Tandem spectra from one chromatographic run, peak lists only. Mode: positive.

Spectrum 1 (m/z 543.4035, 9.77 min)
strong (>30%): 524.504 543.402
medium (5-30%): 184.889 252.270 253.216 256.265 257.269 270.280 429.332 506.495
weak (<5%): 97.100 105.070 239.256 271.284 272.288 279.099 284.293 431.283 500.272 507.500 522.483 523.497 525.508 526.512

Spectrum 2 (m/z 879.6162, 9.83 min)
strong (>30%): 879.617
weak (<5%): 133.085 242.853 313.178 553.390 554.387 710.535 712.525 713.455 714.457

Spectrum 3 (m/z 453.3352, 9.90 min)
strong (>30%): 187.038
medium (5-30%): 188.040 453.334

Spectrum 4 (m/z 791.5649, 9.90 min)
strong (>30%): 791.565
medium (5-30%): 569.387
weak (<5%): 255.233 256.237 570.388

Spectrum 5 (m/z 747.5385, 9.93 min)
strong (>30%): 747.539
weak (<5%): 255.233

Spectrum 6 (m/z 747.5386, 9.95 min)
strong (>30%): 747.539
weak (<5%): 255.234

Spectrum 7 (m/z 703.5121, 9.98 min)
strong (>30%): 703.512
weak (<5%): 278.189

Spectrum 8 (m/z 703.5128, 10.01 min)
strong (>30%): 703.512
weak (<5%): 165.093 255.226 278.191 670.480 700.486

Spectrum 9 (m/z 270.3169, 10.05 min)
strong (>30%): 270.317
medium (5-30%): 186.224

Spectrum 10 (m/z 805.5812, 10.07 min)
strong (>30%): 805.581
medium (5-30%): 802.499
weak (<5%): 471.345 578.499 639.494 675.500 681.444 682.454 801.500 801.575 802.583 803.505

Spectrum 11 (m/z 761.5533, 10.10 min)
strong (>30%): 761.554
weak (<5%): 700.493 701.501 723.491 758.474 758.537 759.482

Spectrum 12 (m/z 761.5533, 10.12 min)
strong (>30%): 761.554
medium (5-30%): 723.490 758.474
weak (<5%): 206.897 269.256 419.252 420.261 471.344 472.352 564.490 681.439 697.482 699.481 700.507 701.509 717.437 724.501 757.565 759.486 759.566

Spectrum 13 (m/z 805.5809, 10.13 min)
strong (>30%): 805.581
weak (<5%): 216.923 269.251 277.217 471.350 578.518 638.499 681.451 682.444 801.488 802.501 803.502

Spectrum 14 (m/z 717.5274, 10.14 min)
strong (>30%): 717.527
weak (<5%): 714.448 715.451

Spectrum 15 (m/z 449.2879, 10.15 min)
strong (>30%): 449.287
medium (5-30%): 187.039
weak (<5%): 163.078 165.091 184.889 337.161 429.389 447.287

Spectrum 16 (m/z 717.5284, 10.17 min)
strong (>30%): 717.529
medium (5-30%): 714.450
weak (<5%): 216.923 237.084 355.077 414.308 419.246 529.386 598.451 599.456 713.529 714.527 715.449 715.529

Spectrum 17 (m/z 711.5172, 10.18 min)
strong (>30%): 711.518
weak (<5%): 158.964 226.952 269.250 578.515 598.446 708.190 709.159

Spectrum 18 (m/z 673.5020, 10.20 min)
strong (>30%): 673.503
medium (5-30%): 670.422
weak (<5%): 671.424

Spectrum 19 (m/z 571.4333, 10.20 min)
strong (>30%): 571.435
medium (5-30%): 550.524 551.518 568.567
weak (<5%): 128.953 267.230 284.298 311.293 334.235 459.304

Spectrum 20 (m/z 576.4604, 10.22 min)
strong (>30%): 576.460
medium (5-30%): 334.237
weak (<5%): 95.086 335.242 352.240 511.373 519.433 573.452 573.501 574.461

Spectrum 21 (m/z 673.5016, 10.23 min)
strong (>30%): 673.503
medium (5-30%): 670.422 671.428
weak (<5%): 270.250 669.417 671.947

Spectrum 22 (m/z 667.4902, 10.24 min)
strong (>30%): 667.490
medium (5-30%): 598.441
weak (<5%): 233.193 268.191 269.251 606.498 611.392 664.471 665.509

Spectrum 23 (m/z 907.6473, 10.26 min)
strong (>30%): 907.648
weak (<5%): 283.266 284.264 310.332 903.653 904.652 905.660

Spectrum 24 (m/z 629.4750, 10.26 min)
strong (>30%): 629.476
medium (5-30%): 626.395
weak (<5%): 355.068 572.472 573.486 585.534 626.484 627.402 627.492 627.929

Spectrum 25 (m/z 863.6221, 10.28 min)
strong (>30%): 863.622
weak (<5%): 283.266 284.270 859.622 860.632 861.631

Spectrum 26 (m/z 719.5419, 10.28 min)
strong (>30%): 719.544
medium (5-30%): 414.300 717.527
weak (<5%): 215.184 339.268 357.269 415.309 416.312 485.358 493.313 494.317 555.430 592.520 673.485 675.487 676.510 683.520 716.453 716.487

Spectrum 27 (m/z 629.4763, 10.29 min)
strong (>30%): 626.397 629.475
medium (5-30%): 627.411 627.925
weak (<5%): 223.064 266.998 355.271 585.534 626.483 627.525

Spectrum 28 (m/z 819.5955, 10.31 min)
strong (>30%): 819.595
weak (<5%): 283.265 284.267 651.496 652.500 816.602 817.600

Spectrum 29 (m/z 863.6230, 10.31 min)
strong (>30%): 863.621
weak (<5%): 283.268 284.270 308.306 310.326 692.515 859.643 860.632 861.626

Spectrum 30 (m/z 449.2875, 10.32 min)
strong (>30%): 449.288
weak (<5%): 165.092 187.042 201.092 447.341

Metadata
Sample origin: Homo sapiens
Mass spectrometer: maXis
Preparation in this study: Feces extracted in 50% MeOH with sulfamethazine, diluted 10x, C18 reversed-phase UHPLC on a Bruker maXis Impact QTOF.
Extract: 50% methanol
Method: C18 RP-UHPLC, Bruker maXis Impact
Clinical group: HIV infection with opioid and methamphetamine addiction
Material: feces
Treatment: no buffer
Data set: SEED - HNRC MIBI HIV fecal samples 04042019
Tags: CMI, SEED, HIV, fecal, Human
MassIVE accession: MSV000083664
